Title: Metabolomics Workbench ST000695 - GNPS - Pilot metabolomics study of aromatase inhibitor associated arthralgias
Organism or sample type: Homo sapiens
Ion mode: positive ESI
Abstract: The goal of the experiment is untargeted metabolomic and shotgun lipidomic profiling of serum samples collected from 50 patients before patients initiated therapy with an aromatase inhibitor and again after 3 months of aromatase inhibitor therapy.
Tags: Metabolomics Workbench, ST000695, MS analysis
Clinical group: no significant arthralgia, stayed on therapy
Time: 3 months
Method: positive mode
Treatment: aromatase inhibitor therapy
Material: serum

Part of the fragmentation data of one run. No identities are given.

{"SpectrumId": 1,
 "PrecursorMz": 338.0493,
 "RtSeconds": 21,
 "mz_values": [177.0428, 179.0398, 71.0385, 285.0450, 88.0643, 232.0415, 90.0624, 105.0904, 73.0356, 230.0460, 194.0723, 338.0487, 283.0484, 196.0686],
 "intensity_values": [100, 94, 20, 18, 16, 6, 4, 4, 4, 3, 3, 2, 2, 2]}

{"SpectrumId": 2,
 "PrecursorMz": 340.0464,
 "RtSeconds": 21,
 "mz_values": [179.0402, 181.0376, 177.0437, 71.0383, 88.0645, 287.0436, 73.0359, 90.0612, 232.0436, 285.0490, 105.0909, 234.0397, 340.0472],
 "intensity_values": [100, 34, 30, 13, 11, 8, 6, 6, 5, 5, 4, 3, 2]}

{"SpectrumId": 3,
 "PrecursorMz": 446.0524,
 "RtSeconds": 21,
 "mz_values": [179.0397, 177.0426, 285.0436, 340.0457, 338.0497, 287.0427, 181.0379, 232.0423, 283.0485, 336.0536, 230.0460, 88.0640, 393.0490, 196.0637],
 "intensity_values": [100, 64, 60, 55, 47, 38, 19, 19, 15, 9, 8, 8, 6, 6]}

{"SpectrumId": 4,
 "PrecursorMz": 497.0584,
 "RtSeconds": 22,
 "mz_values": [338.0438, 177.0432, 179.0411, 336.0496, 285.0435, 283.0480, 391.0551, 230.0422, 444.0353, 88.0635, 389.0680, 232.0427, 191.1251],
 "intensity_values": [100, 79, 66, 61, 49, 41, 20, 13, 10, 9, 7, 4, 3]}

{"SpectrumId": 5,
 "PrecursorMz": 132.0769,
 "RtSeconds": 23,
 "mz_values": [86.0979, 132.0737, 90.0558, 68.0508, 69.0715],
 "intensity_values": [100, 69, 12, 5, 3]}

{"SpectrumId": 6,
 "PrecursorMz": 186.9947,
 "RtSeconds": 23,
 "mz_values": [104.9936, 112.8962, 186.9941],
 "intensity_values": [100, 37, 24]}

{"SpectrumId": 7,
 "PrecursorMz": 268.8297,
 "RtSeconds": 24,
 "mz_values": [112.8955, 186.9944, 104.9922, 268.8305, 170.8548],
 "intensity_values": [100, 58, 48, 14, 4]}

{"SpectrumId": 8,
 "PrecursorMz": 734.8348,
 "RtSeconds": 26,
 "mz_values": [734.8367, 292.8750, 636.8509, 456.8828, 554.8479, 276.9027, 596.8782, 332.8938, 570.8332, 234.9118, 316.9168, 414.8949, 218.9455, 496.8943],
 "intensity_values": [100, 62, 48, 35, 35, 28, 20, 20, 20, 19, 17, 16, 16, 15]}

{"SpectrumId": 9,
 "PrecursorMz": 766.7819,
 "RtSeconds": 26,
 "mz_values": [766.7830, 292.8742, 570.8286, 488.8293, 586.8008, 316.9122, 308.8473, 472.8414, 234.9143, 668.8254, 668.7848, 390.8537, 332.8916, 504.7993],
 "intensity_values": [100, 93, 71, 58, 41, 30, 28, 25, 22, 20, 19, 18, 17, 16]}

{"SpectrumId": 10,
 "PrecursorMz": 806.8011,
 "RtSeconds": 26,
 "mz_values": [610.8502, 332.8915, 512.8688, 806.7950, 234.9173, 528.8461, 626.8214, 316.9170, 414.8932, 708.8208, 136.9392, 430.8792, 218.9406, 528.7780],
 "intensity_values": [100, 88, 82, 53, 49, 48, 47, 46, 40, 25, 15, 13, 10, 4]}

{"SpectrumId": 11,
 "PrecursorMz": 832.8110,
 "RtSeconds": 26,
 "mz_values": [292.8737, 316.9229, 832.7986, 554.8625, 472.8603, 734.8417, 496.8936, 554.8419, 652.8257, 538.8719, 750.8084, 234.9159, 414.8907, 538.9014],
 "intensity_values": [100, 64, 64, 62, 54, 40, 38, 32, 32, 30, 29, 28, 27, 27]}

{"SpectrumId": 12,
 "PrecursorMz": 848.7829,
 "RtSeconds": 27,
 "mz_values": [848.7886, 292.8719, 750.8172, 554.8549, 570.8325, 652.8270, 316.9216, 496.8954, 586.7900, 488.8276, 512.8788, 668.7985, 234.9158, 398.9193],
 "intensity_values": [100, 60, 50, 46, 41, 38, 37, 25, 24, 24, 23, 22, 20, 18]}

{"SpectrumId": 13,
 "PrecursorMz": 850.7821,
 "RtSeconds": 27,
 "mz_values": [850.7891, 572.8215, 752.8004, 294.8707, 474.8463, 292.8728, 490.8174, 654.8180, 488.8243, 300.9471, 654.8750, 332.8956, 588.7769, 474.8708],
 "intensity_values": [100, 70, 62, 35, 33, 33, 32, 32, 27, 25, 23, 23, 23, 20]}

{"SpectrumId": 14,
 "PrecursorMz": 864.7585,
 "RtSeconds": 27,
 "mz_values": [864.7567, 766.7767, 488.8226, 586.8066, 570.8331, 308.8464, 292.8774, 472.8554, 332.8831, 316.9248, 668.8031, 692.8335, 815.4709, 602.7681],
 "intensity_values": [100, 71, 63, 58, 47, 41, 37, 35, 34, 21, 19, 17, 17, 16]}

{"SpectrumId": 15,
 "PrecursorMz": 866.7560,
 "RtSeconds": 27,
 "mz_values": [866.7529, 670.8080, 768.7821, 490.8247, 292.8769, 588.8073, 474.8654, 572.8240, 310.8476, 316.9200, 570.8257, 294.8687, 572.8810, 472.8512],
 "intensity_values": [100, 65, 43, 38, 33, 31, 23, 20, 18, 18, 17, 16, 16, 14]}

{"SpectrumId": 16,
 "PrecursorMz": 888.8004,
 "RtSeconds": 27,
 "mz_values": [594.8741, 610.8392, 316.9188, 496.8976, 512.8682, 332.8888, 790.8211, 888.7919, 414.8958, 234.9180, 692.8455, 708.8145, 398.9216, 136.9384],
 "intensity_values": [100, 91, 78, 69, 68, 65, 65, 62, 40, 38, 37, 30, 18, 18]}

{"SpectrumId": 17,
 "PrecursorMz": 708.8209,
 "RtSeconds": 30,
 "mz_values": [512.8756, 332.8836, 610.8541, 234.9214, 610.8663, 426.1529, 145.1246, 425.1396, 316.9255, 176.8709, 176.8822],
 "intensity_values": [100, 71, 68, 42, 41, 34, 27, 11, 10, 7, 7]}

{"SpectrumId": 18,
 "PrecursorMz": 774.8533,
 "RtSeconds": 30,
 "mz_values": [774.8596, 300.9454, 480.9280, 684.3894, 218.9392, 594.8864, 308.8509, 496.8948, 89.0559],
 "intensity_values": [100, 51, 37, 33, 25, 21, 15, 14, 8]}

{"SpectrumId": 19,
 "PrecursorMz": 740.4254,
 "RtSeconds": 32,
 "mz_values": [740.4337, 425.1396, 426.1372, 453.1644, 354.2062, 427.1376, 428.1362, 353.1934, 636.3099],
 "intensity_values": [100, 30, 29, 19, 13, 9, 7, 5, 1]}

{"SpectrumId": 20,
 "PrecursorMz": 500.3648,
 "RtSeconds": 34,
 "mz_values": [500.3711, 483.3611, 483.3383, 465.3605, 447.3475, 175.1271, 249.1826, 117.0916, 429.3287, 429.3464, 233.1703, 159.1329, 203.1660, 425.1485],
 "intensity_values": [100, 30, 22, 17, 15, 11, 10, 10, 8, 8, 8, 6, 6, 6]}

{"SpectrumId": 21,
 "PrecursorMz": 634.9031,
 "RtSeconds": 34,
 "mz_values": [634.9108, 626.4133, 453.1711, 159.1345, 101.0968, 573.1141, 387.1913, 131.1106],
 "intensity_values": [100, 13, 11, 5, 3, 3, 2, 1]}

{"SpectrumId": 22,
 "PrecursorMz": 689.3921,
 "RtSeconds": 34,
 "mz_values": [425.1345, 453.1658, 689.3996, 437.1802, 455.1652, 427.1338, 454.1646],
 "intensity_values": [100, 84, 68, 13, 11, 8, 4]}

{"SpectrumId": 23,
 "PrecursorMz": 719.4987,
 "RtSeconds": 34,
 "mz_values": [453.1653, 425.1323, 719.4954, 455.1739, 437.1884, 455.1539, 416.2098, 454.1724, 659.1472, 483.1732, 459.4358, 305.1580],
 "intensity_values": [100, 34, 25, 14, 7, 7, 5, 5, 4, 4, 4, 3]}

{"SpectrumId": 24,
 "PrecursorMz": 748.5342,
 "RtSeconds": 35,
 "mz_values": [748.5341, 454.1650, 453.1584, 453.1758, 404.2073, 334.2329, 415.2072, 425.1369, 731.5178, 189.1497, 426.1480, 203.1670, 159.1373, 145.1203],
 "intensity_values": [100, 12, 7, 3, 2, 2, 2, 2, 2, 2, 2, 1, 1, 1]}

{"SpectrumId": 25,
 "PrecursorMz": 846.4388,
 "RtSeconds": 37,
 "mz_values": [415.2090, 432.2359, 846.4382, 119.0859, 281.1380, 135.0806],
 "intensity_values": [100, 40, 15, 12, 8, 4]}

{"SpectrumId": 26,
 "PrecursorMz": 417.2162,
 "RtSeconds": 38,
 "mz_values": [417.2198, 119.0855, 120.0890, 121.0921, 135.0801, 136.0840, 91.0542, 133.0634, 137.0868, 296.1191],
 "intensity_values": [100, 72, 53, 13, 5, 4, 3, 2, 2, 2]}

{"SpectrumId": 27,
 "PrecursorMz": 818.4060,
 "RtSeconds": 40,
 "mz_values": [415.2097, 432.2354, 387.1777, 818.4021, 404.2033, 119.0853, 281.1367, 135.0796],
 "intensity_values": [100, 47, 17, 15, 10, 10, 5, 3]}

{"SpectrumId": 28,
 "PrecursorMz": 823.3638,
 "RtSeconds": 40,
 "mz_values": [437.1900, 409.1610, 823.3611, 453.1634, 455.1695],
 "intensity_values": [100, 18, 14, 14, 2]}

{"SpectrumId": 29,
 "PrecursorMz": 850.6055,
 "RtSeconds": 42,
 "mz_values": [850.6035, 417.2156, 418.2181, 416.2123, 434.2403, 437.1902, 415.2089, 433.2377, 435.2434, 419.2196, 436.2481, 119.0851, 432.2374, 120.0880],
 "intensity_values": [100, 21, 17, 16, 11, 9, 8, 8, 7, 6, 4, 4, 4, 3]}

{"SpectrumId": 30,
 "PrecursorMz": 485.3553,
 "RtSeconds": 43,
 "mz_values": [485.3556, 476.8420, 133.0860, 450.3427, 191.1311, 414.3403, 211.0503, 413.3375, 89.0627, 159.1303, 450.3723, 388.3240, 59.0529, 432.3538],
 "intensity_values": [100, 36, 21, 13, 10, 10, 9, 9, 9, 8, 8, 7, 6, 5]}
